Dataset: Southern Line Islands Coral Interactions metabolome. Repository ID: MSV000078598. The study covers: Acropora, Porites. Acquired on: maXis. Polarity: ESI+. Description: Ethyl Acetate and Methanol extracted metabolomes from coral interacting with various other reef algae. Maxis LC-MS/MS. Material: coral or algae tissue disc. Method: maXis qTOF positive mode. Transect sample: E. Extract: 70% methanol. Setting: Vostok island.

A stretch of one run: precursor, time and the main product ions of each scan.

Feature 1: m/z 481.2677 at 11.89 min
Mass	height [%]
117.091	37.9
142.152	40.5
179.104	37.9
226.949	62.1
230.142	47.4
232.904	37.9
278.930	38.8
279.159	39.6
293.148	60.4
345.250	42.2
349.252	40.5
359.190	39.6
381.223	46.6
417.212	39.6
427.281	41.4
478.244	52.6
478.302	51.7
478.340	39.6
478.392	62.1
479.226	67.2
479.275	100.0
479.286	75.0

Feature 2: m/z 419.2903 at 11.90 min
Mass	height [%]
113.058	32.9
122.090	30.8
123.040	34.2
153.050	41.8
185.120	38.4
193.076	44.5
199.903	32.2
206.133	37.0
213.051	38.4
261.114	29.4
261.162	35.6
289.204	32.2
319.224	34.2
323.146	45.9
333.233	44.5
351.196	31.5
359.248	46.6
373.205	34.2
375.245	34.2
393.234	30.1
417.252	100.0
417.295	76.0

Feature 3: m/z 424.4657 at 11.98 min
Mass	height [%]
125.096	53.9
147.116	80.8
151.029	53.9
151.147	53.9
153.054	57.7
165.047	56.4
172.172	100.0
197.074	52.6
221.084	61.5
239.166	68.0
253.117	52.6
263.164	64.1
289.063	52.6
294.165	57.7
295.159	64.1
303.146	53.9
311.313	64.1
357.154	71.8
358.870	71.8
385.182	65.4
390.973	64.1
393.208	52.6

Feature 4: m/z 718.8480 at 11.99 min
Mass	height [%]
120.990	23.4
136.091	27.1
141.126	21.6
181.075	20.6
226.951	100.0
242.928	36.7
294.944	22.5
331.206	21.6
351.219	23.4
379.917	28.0
391.355	20.2
419.236	20.2
423.198	21.1
461.445	20.2
476.349	23.4
494.560	21.1
590.279	23.9
667.607	24.3
715.602	28.4
715.643	31.2
716.414	24.8
716.790	29.3

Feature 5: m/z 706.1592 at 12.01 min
Mass	height [%]
179.017	18.3
216.924	27.1
226.951	80.6
227.950	27.1
236.882	19.0
294.949	24.2
362.926	100.0
362.977	32.6
363.189	20.5
363.933	21.6
424.380	25.3
430.915	75.8
431.909	20.9
494.552	19.0
498.902	27.8
516.854	19.4
522.594	19.0
560.830	18.7
703.439	32.6
703.521	28.6
704.449	20.1
704.534	22.7

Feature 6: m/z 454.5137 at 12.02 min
Mass	height [%]
180.977	32.4
181.130	42.1
223.146	31.7
226.252	49.6
228.229	30.3
230.248	57.2
233.227	31.0
252.134	30.3
254.284	100.0
266.082	30.3
267.116	37.9
319.144	31.7
339.147	30.3
385.267	51.0
387.217	30.3
389.300	31.0
394.224	31.0
436.487	63.4
437.504	46.9
452.342	38.6
452.476	37.2
452.711	33.8

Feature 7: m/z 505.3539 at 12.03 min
Mass	height [%]
124.046	27.7
125.105	30.5
137.061	28.2
165.091	28.2
216.926	44.6
222.071	32.2
233.914	27.7
255.104	28.2
270.320	28.8
293.177	29.4
317.202	27.1
334.282	29.4
373.334	28.8
436.276	46.9
437.222	30.5
485.388	40.1
489.265	27.1
502.394	40.1
503.301	100.0
503.317	53.7
503.367	50.3
503.403	55.9

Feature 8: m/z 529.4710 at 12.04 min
Mass	height [%]
107.085	39.9
156.992	41.5
193.083	39.0
226.270	50.8
226.953	93.3
247.134	43.2
259.177	43.2
318.174	44.1
413.320	50.8
426.136	49.2
463.261	57.7
465.350	40.7
471.396	48.3
473.422	50.8
513.246	42.4
526.361	58.5
526.604	54.2
526.666	43.2
527.304	45.8
527.352	64.4
527.404	100.0
527.442	42.4

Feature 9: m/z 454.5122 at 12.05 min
Mass	height [%]
106.074	38.4
109.095	42.0
121.105	47.3
121.882	37.5
123.094	42.0
144.988	37.5
181.083	37.5
195.098	39.3
226.251	54.5
226.955	39.3
233.037	44.6
254.283	100.0
255.154	36.6
258.277	63.4
263.232	43.8
286.319	54.5
335.202	41.1
393.374	42.0
414.262	38.4
417.229	36.6
436.487	80.4
452.307	37.5

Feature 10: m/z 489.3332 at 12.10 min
Mass	height [%]
123.114	20.2
127.072	18.2
177.165	19.0
216.916	20.2
217.045	19.0
233.117	19.0
261.146	19.4
263.129	23.9
291.132	20.2
352.179	22.3
357.146	23.5
359.229	19.4
371.133	19.4
391.273	18.6
431.288	19.8
473.322	24.3
486.502	26.3
487.292	21.1
487.381	44.9
487.387	71.7
487.411	100.0
487.513	22.3

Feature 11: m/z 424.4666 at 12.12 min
Mass	height [%]
111.116	21.8
120.083	14.2
121.062	13.9
137.054	23.0
150.091	14.9
154.154	13.9
155.097	14.2
161.020	14.5
163.077	14.2
164.118	15.8
172.167	100.0
173.173	20.9
185.126	13.9
186.181	15.5
200.197	27.6
201.209	13.6
208.102	22.7
225.148	13.6
228.231	50.9
229.231	17.6
249.193	17.0
334.846	15.2

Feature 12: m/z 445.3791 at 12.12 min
Mass	height [%]
106.953	100.0
107.087	59.2
107.968	57.9
123.048	60.6
175.037	100.0
178.189	64.5
189.150	63.2
226.962	63.2
227.208	72.4
235.100	64.5
235.127	68.5
275.135	61.9
275.161	67.1
322.181	72.4
327.259	73.7
373.230	57.9
375.247	61.9
389.211	60.6
389.319	60.6
407.204	64.5
443.322	73.7
443.349	94.8

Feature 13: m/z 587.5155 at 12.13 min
Mass	height [%]
113.059	44.4
121.062	36.3
123.041	36.3
179.067	39.5
193.077	60.5
194.090	46.8
226.957	56.4
315.209	37.1
323.225	38.7
333.238	36.3
363.235	36.3
375.236	40.3
385.269	41.9
415.370	40.3
476.419	37.9
489.369	36.3
499.375	42.7
531.450	38.7
555.380	41.1
585.417	42.7
585.479	100.0
587.512	57.3

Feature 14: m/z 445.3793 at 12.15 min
Mass	height [%]
107.966	94.7
138.092	45.1
158.962	100.0
174.141	39.8
181.120	44.2
223.097	45.1
235.130	50.4
237.027	38.1
243.935	37.2
277.144	47.8
290.312	38.9
296.323	41.6
319.113	38.1
319.341	44.2
327.264	37.2
345.205	39.8
364.409	41.6
377.262	39.8
385.239	42.5
427.189	38.9
443.305	88.5
443.344	67.3

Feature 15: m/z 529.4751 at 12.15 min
Mass	height [%]
90.977	41.9
123.044	38.7
151.070	42.7
158.963	37.9
195.208	36.3
215.116	36.3
228.956	37.1
253.987	40.3
278.178	37.9
305.133	57.2
344.713	36.3
415.351	36.3
417.292	36.3
459.359	56.4
463.317	39.5
513.393	51.6
526.346	75.8
526.388	49.2
526.601	58.0
527.332	100.0
527.418	66.1
527.813	36.3

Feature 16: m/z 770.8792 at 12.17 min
Mass	height [%]
118.972	10.1
158.963	20.9
216.924	9.1
226.948	100.0
231.196	11.2
239.088	8.9
279.235	8.9
294.789	9.5
294.935	22.3
362.925	93.7
366.983	10.1
387.239	8.9
400.279	8.9
430.915	44.8
515.359	8.7
522.592	11.0
571.330	9.9
641.442	8.7
704.590	9.5
736.197	8.9
767.711	10.5
768.491	17.7

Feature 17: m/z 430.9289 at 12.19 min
Mass	height [%]
158.963	100.0
161.014	10.8
189.027	11.1
205.127	14.9
217.832	14.1
226.950	24.1
228.951	11.1
245.918	11.9
249.139	12.7
261.147	14.9
285.138	11.6
295.002	11.6
319.217	11.9
371.258	13.0
389.193	14.9
415.219	11.6
415.280	12.7
428.143	11.4
428.204	12.7
429.191	11.9
429.290	21.9
429.329	26.5

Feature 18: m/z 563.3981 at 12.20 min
Mass	height [%]
111.040	8.0
122.093	8.1
123.047	10.6
158.963	33.8
191.033	7.6
226.951	100.0
235.063	7.8
250.117	7.6
270.312	8.6
284.294	14.6
349.197	8.0
379.291	7.6
407.249	8.0
422.896	7.8
520.574	14.6
521.613	7.8
560.391	10.4
561.341	11.9
561.438	19.0
561.480	9.6
561.513	11.4
561.589	8.3

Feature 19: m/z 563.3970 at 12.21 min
Mass	height [%]
157.873	6.8
158.964	44.2
185.110	8.6
190.885	7.4
226.953	100.0
231.091	6.5
254.281	7.6
268.324	6.8
279.091	7.2
282.316	10.5
284.292	9.8
289.135	8.1
315.114	6.4
351.196	6.7
366.105	7.0
469.347	7.1
501.281	8.7
510.565	7.1
543.400	7.6
561.330	32.1
561.363	11.7
561.426	11.3

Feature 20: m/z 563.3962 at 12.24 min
Mass	height [%]
49.075	9.1
158.965	36.5
193.082	9.3
226.951	100.0
258.305	8.9
261.144	9.1
268.301	10.4
284.292	12.2
289.263	8.9
391.241	9.7
488.436	9.3
501.432	9.9
503.433	9.1
533.865	9.7
543.335	9.3
543.460	9.1
560.458	10.2
560.525	15.1
561.323	22.4
561.356	29.4
561.400	10.9
561.500	10.2

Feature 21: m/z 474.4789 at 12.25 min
Mass	height [%]
165.094	66.7
167.025	58.3
172.114	82.2
173.119	100.0
188.002	56.0
189.016	69.0
193.140	60.7
223.096	63.1
257.136	58.3
261.132	56.0
319.186	64.3
320.243	56.0
335.224	57.2
359.159	56.0
371.336	60.7
375.274	72.6
409.215	61.9
417.262	65.5
431.808	58.3
471.328	66.7
472.311	81.0
472.489	73.8

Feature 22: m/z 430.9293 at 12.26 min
Mass	height [%]
90.976	25.5
91.980	12.9
144.054	12.6
153.053	17.9
158.962	100.0
176.968	14.8
181.160	13.5
208.066	12.6
214.160	16.7
217.076	14.5
221.112	15.1
226.957	13.8
237.104	16.4
346.189	16.4
359.242	12.9
361.229	12.9
363.184	13.2
365.311	17.3
367.139	13.8
371.296	18.2
373.227	14.1
393.198	14.8

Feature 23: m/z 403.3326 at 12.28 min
Mass	height [%]
97.100	70.2
123.045	79.0
125.093	80.7
163.112	84.2
164.115	70.2
193.084	70.2
201.129	82.5
205.091	98.3
207.126	82.5
211.132	75.4
227.942	75.4
254.194	75.4
283.271	72.0
295.175	93.0
311.290	75.4
315.229	73.7
317.165	100.0
334.178	94.8
345.212	72.0
364.148	80.7
401.257	89.5
401.297	80.7

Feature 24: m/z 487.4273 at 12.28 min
Mass	height [%]
165.121	70.3
169.068	70.3
216.918	95.3
235.055	85.9
246.191	75.0
258.275	68.7
285.813	76.6
287.123	75.0
289.140	75.0
300.882	68.7
309.166	73.4
334.273	70.3
346.167	73.4
347.268	68.7
348.225	84.4
348.363	79.6
399.316	75.0
429.372	93.8
453.284	78.1
457.340	70.3
485.237	82.8
485.289	100.0

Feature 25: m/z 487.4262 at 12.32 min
Mass	height [%]
109.107	60.7
125.110	41.1
131.083	42.8
137.136	43.8
181.052	43.8
226.949	54.4
279.168	45.5
280.106	40.2
289.105	40.2
295.191	48.2
331.225	40.2
349.184	50.9
387.170	43.8
401.294	82.1
419.308	50.9
425.356	42.8
427.234	54.4
431.332	51.8
431.359	52.7
451.247	42.0
456.755	44.7
485.382	100.0

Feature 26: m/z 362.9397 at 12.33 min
Mass	height [%]
90.985	13.8
122.096	28.9
127.074	14.4
158.964	96.0
179.097	14.4
226.953	38.7
249.184	15.4
251.131	14.4
258.242	15.4
261.174	13.8
295.117	20.7
301.208	13.8
305.207	22.6
319.148	17.4
319.184	15.7
319.214	14.8
319.238	14.8
345.193	16.4
345.222	17.4
360.209	14.4
361.223	36.4
361.274	100.0

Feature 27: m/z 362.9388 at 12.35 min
Mass	height [%]
63.071	11.5
107.087	13.5
158.963	100.0
158.992	13.2
161.067	10.7
189.051	14.0
226.954	30.3
231.848	12.5
249.179	14.0
251.124	19.1
263.192	10.9
278.216	11.2
303.162	21.1
303.200	16.8
304.172	13.2
305.168	18.3
339.208	11.5
345.206	16.8
361.082	10.7
361.199	24.7
361.232	55.5
361.270	69.7

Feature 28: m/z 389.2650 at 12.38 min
Mass	height [%]
123.045	62.2
125.098	56.1
133.059	56.1
165.085	50.0
175.083	67.1
178.133	64.6
178.991	98.8
188.977	48.8
189.983	52.4
233.067	48.8
252.768	51.2
260.140	50.0
263.150	50.0
272.157	57.3
287.150	54.9
303.190	50.0
331.195	48.8
332.169	51.2
343.196	56.1
374.213	72.0
387.226	76.8
387.281	100.0

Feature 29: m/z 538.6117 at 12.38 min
Mass	height [%]
123.042	30.1
137.060	25.7
238.160	27.9
251.122	25.1
253.098	28.4
254.281	43.2
257.268	26.8
270.318	25.7
282.313	100.0
284.289	56.9
323.191	33.3
397.016	25.1
421.221	29.0
473.281	26.8
492.548	38.8
492.595	26.2
493.556	28.4
495.258	33.3
535.320	29.0
536.293	54.1
536.570	82.0
536.606	58.5

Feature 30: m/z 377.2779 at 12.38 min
Mass	height [%]
98.982	22.9
107.964	20.2
124.038	21.1
149.131	17.4
178.061	21.1
193.084	29.3
207.109	17.9
246.082	17.9
257.112	19.7
283.901	22.5
287.160	20.2
290.055	19.7
294.106	21.1
303.186	17.4
305.165	19.3
318.212	18.3
319.213	18.8
345.205	17.9
358.672	19.7
359.038	19.7
375.137	17.9
375.239	100.0

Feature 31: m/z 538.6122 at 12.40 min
Mass	height [%]
139.015	37.7
191.140	38.4
196.105	34.8
211.170	40.6
253.268	40.6
254.290	34.8
256.261	65.2
279.129	45.6
282.317	81.2
293.171	38.4
304.192	39.1
409.249	37.7
447.371	55.1
469.293	37.7
492.546	44.9
495.260	58.0
496.266	48.5
520.577	66.6
535.320	47.1
535.407	35.5
536.350	47.1
536.594	100.0

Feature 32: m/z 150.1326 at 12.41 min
Mass	height [%]
103.051	35.7
105.049	27.1
107.062	27.9
117.055	40.3
118.047	33.3
119.061	35.7
119.079	49.6
120.081	100.0
121.081	34.9
132.078	27.9
133.022	42.6
133.075	62.8
134.076	34.1
134.094	31.0
135.101	38.0
136.104	47.3
146.077	33.3

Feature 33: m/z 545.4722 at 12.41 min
Mass	height [%]
221.119	35.5
226.949	45.8
235.126	27.7
272.141	29.5
291.113	33.7
291.148	27.1
303.225	28.3
333.281	28.3
335.176	27.1
356.723	27.1
379.235	28.9
379.309	28.3
403.168	27.7
407.126	30.1
433.363	29.5
459.379	30.7
481.253	48.8
483.452	30.7
527.451	39.2
543.392	32.5
543.445	50.6
543.502	100.0

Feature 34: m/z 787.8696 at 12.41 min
Mass	height [%]
109.100	38.8
122.096	86.8
124.091	37.2
130.118	37.2
192.104	37.2
226.952	100.0
242.925	47.1
243.942	60.4
263.170	37.2
289.181	41.3
311.923	48.8
362.925	47.1
397.176	37.2
405.230	38.8
430.913	43.0
431.368	38.0
446.881	47.1
447.905	60.4
451.272	60.4
522.590	62.8
750.918	38.8
784.667	39.7

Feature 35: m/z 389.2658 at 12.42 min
Mass	height [%]
80.032	83.3
105.072	100.0
121.062	66.7
123.965	68.3
177.091	66.7
178.983	70.0
184.980	71.7
187.037	66.7
193.079	75.0
226.955	66.7
231.069	81.7
233.852	76.7
263.125	70.0
277.120	70.0
277.139	75.0
283.087	70.0
296.189	71.7
318.226	85.0
321.173	68.3
387.200	76.7
387.210	75.0
387.239	81.7

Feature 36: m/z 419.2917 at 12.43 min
Mass	height [%]
111.078	39.2
123.036	35.2
163.107	36.0
179.069	60.8
205.083	43.2
244.113	36.0
249.180	41.6
251.125	35.2
277.177	42.4
294.142	44.8
317.123	36.8
321.169	62.4
321.198	42.4
332.260	36.8
351.222	41.6
359.161	35.2
361.168	37.6
373.233	35.2
417.190	54.4
417.263	50.4
417.300	100.0
417.345	40.8

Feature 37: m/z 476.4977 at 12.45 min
Mass	height [%]
125.109	56.3
138.132	56.3
159.112	55.2
172.112	100.0
203.033	55.2
205.108	57.4
235.129	56.3
313.203	79.3
321.168	50.6
329.201	51.7
333.269	51.7
361.270	54.0
377.224	51.7
377.311	60.9
418.106	54.0
418.248	51.7
433.324	55.2
457.322	68.9
473.328	73.6
474.210	51.7
474.331	73.6
474.403	78.1

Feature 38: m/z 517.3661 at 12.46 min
Mass	height [%]
107.963	33.1
119.042	35.9
158.967	96.5
193.077	30.3
229.902	31.0
233.111	31.7
247.094	37.2
248.093	32.4
249.109	31.7
251.128	70.4
260.140	31.0
270.316	52.4
279.155	31.0
297.107	31.0
333.160	36.5
335.230	32.4
375.214	31.0
429.282	29.7
514.310	33.8
515.370	72.4
515.438	100.0
515.537	36.5

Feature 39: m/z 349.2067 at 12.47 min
Mass	height [%]
112.055	63.4
125.015	50.0
161.115	43.9
165.088	47.5
193.087	40.2
204.089	53.6
209.081	50.0
211.057	52.4
221.119	40.2
223.100	42.7
235.123	48.8
235.254	57.3
247.129	48.8
283.838	43.9
291.157	47.5
291.236	41.4
293.131	45.1
293.171	42.7
347.143	46.3
347.175	100.0
347.216	41.4
347.254	86.6

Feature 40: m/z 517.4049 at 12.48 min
Mass	height [%]
114.977	39.7
158.963	56.8
177.011	45.9
195.097	41.1
209.087	35.6
221.111	38.4
233.128	32.2
239.082	30.8
249.104	48.6
255.121	31.5
270.321	58.9
298.168	31.5
299.186	34.3
376.662	32.2
407.198	34.3
427.359	37.7
447.307	38.4
514.400	39.7
514.540	38.4
515.338	42.5
515.404	58.9
515.442	100.0

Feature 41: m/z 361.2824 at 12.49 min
Mass	height [%]
90.977	43.6
105.030	23.7
119.081	23.7
137.097	27.4
158.961	100.0
165.090	44.6
167.104	23.1
203.112	24.7
207.090	23.7
220.036	22.6
221.111	23.1
226.952	38.2
251.068	28.5
276.154	23.1
291.184	26.9
295.086	24.7
302.147	25.3
303.191	32.3
317.189	23.1
321.161	24.2
359.193	26.9
359.245	43.0

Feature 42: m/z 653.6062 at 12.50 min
Mass	height [%]
130.159	37.7
158.964	32.6
175.964	37.0
226.948	78.3
235.133	40.6
242.922	100.0
243.941	86.3
244.923	34.1
247.085	31.2
250.186	32.6
281.097	31.9
340.344	33.4
414.179	31.9
487.312	31.2
518.426	32.6
521.363	31.9
569.489	36.2
650.411	36.2
651.383	42.0
651.433	45.7
651.524	49.3
651.837	31.9

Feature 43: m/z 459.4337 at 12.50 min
Mass	height [%]
130.120	59.8
189.023	65.9
235.126	58.6
287.207	75.6
299.186	58.6
333.270	58.6
345.141	63.4
348.262	59.8
357.312	57.3
373.308	78.1
373.343	58.6
389.303	87.8
390.173	59.8
391.180	57.3
393.203	100.0
397.210	67.1
427.724	57.3
441.249	61.0
443.352	62.2
457.246	61.0
457.281	72.0
457.332	84.2

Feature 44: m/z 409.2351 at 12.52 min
Mass	height [%]
121.063	41.7
155.019	38.0
165.057	59.3
179.103	45.4
190.092	37.0
193.081	43.5
194.084	37.0
195.100	49.1
203.058	49.1
217.014	37.0
222.114	37.0
223.094	47.2
239.180	44.4
273.106	44.4
275.126	47.2
291.164	39.8
293.135	42.6
321.168	38.9
353.242	41.7
389.281	38.0
406.334	38.0
407.237	100.0

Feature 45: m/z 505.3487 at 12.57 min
Mass	height [%]
109.100	28.7
116.053	28.7
136.118	30.0
141.881	34.7
153.100	30.0
205.049	31.1
219.096	32.9
243.943	32.9
249.114	35.9
277.108	31.7
305.158	29.3
305.190	28.1
308.156	28.7
333.284	32.9
361.267	31.7
399.054	27.6
442.405	28.7
502.434	35.9
503.282	70.1
503.316	100.0
503.358	95.2
503.407	80.3

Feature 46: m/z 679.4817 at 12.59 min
Mass	height [%]
119.084	30.7
226.949	100.0
257.012	30.7
263.082	30.0
323.151	39.3
337.212	35.7
399.244	31.4
401.331	35.7
425.221	39.3
430.939	31.4
443.237	30.7
447.908	34.3
464.308	37.9
551.334	48.6
607.394	60.7
613.485	30.7
613.520	50.7
645.583	30.7
665.466	35.7
676.552	35.7
677.293	33.6
677.434	33.6

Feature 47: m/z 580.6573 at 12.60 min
Mass	height [%]
219.048	29.0
226.952	63.8
235.125	28.5
242.923	35.3
243.946	69.6
245.036	25.1
254.287	86.5
255.286	37.2
282.316	100.0
283.306	30.0
296.329	53.1
323.145	33.3
370.250	25.6
387.179	26.1
387.210	28.0
408.448	26.1
447.303	31.9
492.554	27.1
520.585	39.6
577.406	43.5
578.673	26.1
580.655	29.0

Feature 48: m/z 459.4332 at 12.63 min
Mass	height [%]
122.089	77.1
165.092	59.5
193.083	71.7
203.066	68.9
203.103	62.2
223.105	67.6
244.880	60.8
253.099	60.8
275.171	70.3
280.163	67.6
287.166	70.3
293.146	64.9
307.152	64.9
313.227	78.4
325.181	63.5
345.193	73.0
393.206	81.1
431.255	62.2
457.206	63.5
457.291	100.0
457.340	77.1
457.400	79.8

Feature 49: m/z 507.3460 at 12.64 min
Mass	height [%]
142.124	14.7
254.283	32.0
256.259	15.0
258.275	15.0
284.296	19.5
295.158	16.0
303.070	15.0
391.131	14.7
393.224	16.6
401.333	21.1
401.991	15.3
420.872	14.4
443.382	22.7
447.276	16.3
504.319	19.2
504.378	15.7
504.422	27.5
504.455	17.9
504.865	20.8
505.199	17.3
505.336	100.0
505.796	16.3

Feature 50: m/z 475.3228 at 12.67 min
Mass	height [%]
100.076	34.1
122.069	42.2
153.004	38.5
165.083	38.5
172.110	75.5
193.123	37.0
205.097	49.6
213.043	37.0
216.927	37.0
278.175	42.2
319.227	36.3
333.189	47.4
343.214	34.8
346.163	35.6
361.153	35.6
415.225	37.8
472.499	73.3
473.319	54.1
473.358	65.9
473.386	100.0
473.425	38.5
473.486	42.9

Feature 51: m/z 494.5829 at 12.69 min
Mass	height [%]
85.099	37.5
158.963	60.3
172.113	55.9
207.128	36.8
219.133	41.2
226.950	39.7
243.289	33.8
251.121	33.8
254.280	63.2
270.164	35.3
281.126	34.5
293.290	34.5
295.146	39.0
299.144	36.8
308.165	39.0
313.122	36.8
408.789	45.6
409.467	39.7
457.296	33.8
482.784	33.8
491.376	36.8
492.305	100.0

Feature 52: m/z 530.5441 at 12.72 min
Mass	height [%]
123.131	54.7
158.963	100.0
236.097	48.1
259.098	68.8
263.118	69.8
275.268	46.2
287.332	44.4
315.133	51.9
319.181	53.8
325.165	44.4
365.192	45.3
415.229	44.4
416.341	47.2
417.264	49.1
443.384	48.1
459.312	47.2
472.343	49.1
473.339	59.4
527.291	56.6
528.360	60.4
528.433	57.6
528.539	46.2

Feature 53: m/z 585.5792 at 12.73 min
Mass	height [%]
149.107	32.2
219.093	37.8
226.951	68.6
251.131	36.4
255.285	33.6
277.137	37.1
331.176	32.9
351.229	33.6
374.240	32.2
375.211	35.7
413.297	33.6
446.281	36.4
451.163	35.7
459.432	35.0
478.386	32.2
492.546	42.7
517.360	43.4
519.216	32.9
524.563	46.9
583.392	100.0
583.459	67.1
583.531	61.5

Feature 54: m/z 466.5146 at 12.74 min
Mass	height [%]
130.023	29.9
153.087	35.9
158.959	26.3
165.049	27.0
165.090	28.7
186.083	26.3
194.084	25.8
213.191	25.8
225.069	27.0
251.091	26.3
259.107	25.2
268.293	27.0
270.276	26.3
273.120	28.2
303.262	31.1
335.219	28.2
358.213	29.4
371.189	25.8
406.198	32.9
408.243	26.3
462.950	29.4
464.297	100.0

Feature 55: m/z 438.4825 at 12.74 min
Mass	height [%]
144.037	29.8
151.141	28.6
163.109	25.5
179.029	28.6
181.077	25.5
185.974	26.7
186.184	100.0
187.181	26.1
192.112	29.2
194.081	27.3
200.196	27.3
219.102	27.3
228.231	29.8
240.142	25.5
243.252	25.5
268.120	29.8
283.194	27.9
303.155	29.2
305.175	25.5
351.178	32.9
375.230	34.2
405.384	29.8

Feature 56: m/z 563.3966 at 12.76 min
Mass	height [%]
124.074	6.4
142.064	6.8
154.052	6.7
158.962	19.4
163.077	6.7
222.115	6.4
226.951	100.0
251.113	7.9
268.291	8.2
282.317	12.4
284.294	27.7
285.296	10.3
309.220	7.1
317.095	7.6
323.260	7.7
362.923	7.0
402.238	8.2
405.222	6.5
478.534	8.7
521.411	9.8
561.319	10.5
561.363	17.5

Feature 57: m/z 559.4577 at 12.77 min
Mass	height [%]
99.084	46.1
121.064	48.7
121.090	46.9
123.041	46.1
216.919	100.0
218.919	53.9
226.953	80.8
249.152	46.1
285.077	43.5
294.937	44.3
307.172	43.5
347.295	42.6
356.938	44.3
443.223	40.8
455.254	41.7
470.287	40.8
491.321	40.8
501.397	47.8
544.862	40.8
557.333	42.6
557.434	57.4
557.485	53.9

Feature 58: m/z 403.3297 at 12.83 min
Mass	height [%]
93.067	40.6
109.096	49.1
113.054	44.3
141.145	39.6
177.085	46.2
207.131	43.4
209.078	44.3
217.098	56.6
219.134	46.2
256.155	42.4
260.053	53.8
313.175	40.6
313.202	44.3
319.213	45.3
331.201	62.3
333.160	45.3
341.215	40.6
341.248	100.0
387.245	42.4
401.215	81.2
401.267	98.1
401.302	56.6

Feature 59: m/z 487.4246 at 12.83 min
Mass	height [%]
123.075	73.9
123.116	40.9
135.114	37.4
147.082	47.0
158.958	39.1
165.082	40.0
195.058	37.4
215.069	43.5
216.918	60.9
252.100	38.3
275.121	40.9
355.269	40.0
386.269	40.0
401.345	49.6
403.283	39.1
419.266	39.1
427.268	40.9
427.332	51.3
429.352	47.0
471.367	44.4
485.351	90.4
485.383	100.0

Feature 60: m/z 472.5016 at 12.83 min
Mass	height [%]
110.064	25.3
116.051	100.0
159.032	24.7
172.112	67.9
202.056	30.2
205.123	29.0
219.172	32.1
224.094	29.6
227.960	25.9
263.124	29.0
270.177	34.5
275.163	26.5
287.172	30.2
288.024	24.7
293.178	25.9
301.136	28.4
303.113	28.4
317.203	25.9
359.200	25.9
403.339	29.0
414.232	32.1
417.247	28.4

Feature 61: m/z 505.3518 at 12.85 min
Mass	height [%]
217.121	32.6
236.135	34.7
256.256	59.7
280.185	33.3
284.197	34.0
289.101	33.3
291.162	52.8
319.199	32.6
331.193	51.4
359.206	32.6
401.305	38.2
404.241	33.3
411.177	32.6
444.293	38.9
449.551	38.2
485.230	32.6
502.435	37.5
503.277	65.3
503.287	79.9
503.323	100.0
503.373	100.0
503.406	68.1

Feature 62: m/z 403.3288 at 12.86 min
Mass	height [%]
123.080	61.4
132.990	69.9
179.072	59.0
205.851	53.0
221.987	54.2
250.152	55.4
261.147	59.0
269.103	62.7
284.271	59.0
287.148	62.7
291.818	67.4
293.169	65.1
311.295	73.5
317.219	100.0
317.897	54.2
329.166	61.4
335.208	69.9
337.162	60.2
341.213	59.0
345.169	78.3
349.271	59.0
387.210	62.7

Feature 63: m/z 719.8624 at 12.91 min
Mass	height [%]
123.045	24.2
207.135	23.8
220.855	29.6
226.951	100.0
242.922	31.8
243.941	33.2
252.136	24.2
263.147	27.8
295.100	22.4
307.150	25.6
311.182	22.9
365.304	23.8
378.895	22.4
393.272	22.4
430.903	30.5
432.944	21.5
499.342	22.9
529.371	21.5
644.350	24.2
716.795	44.8
717.797	22.0
718.080	23.8
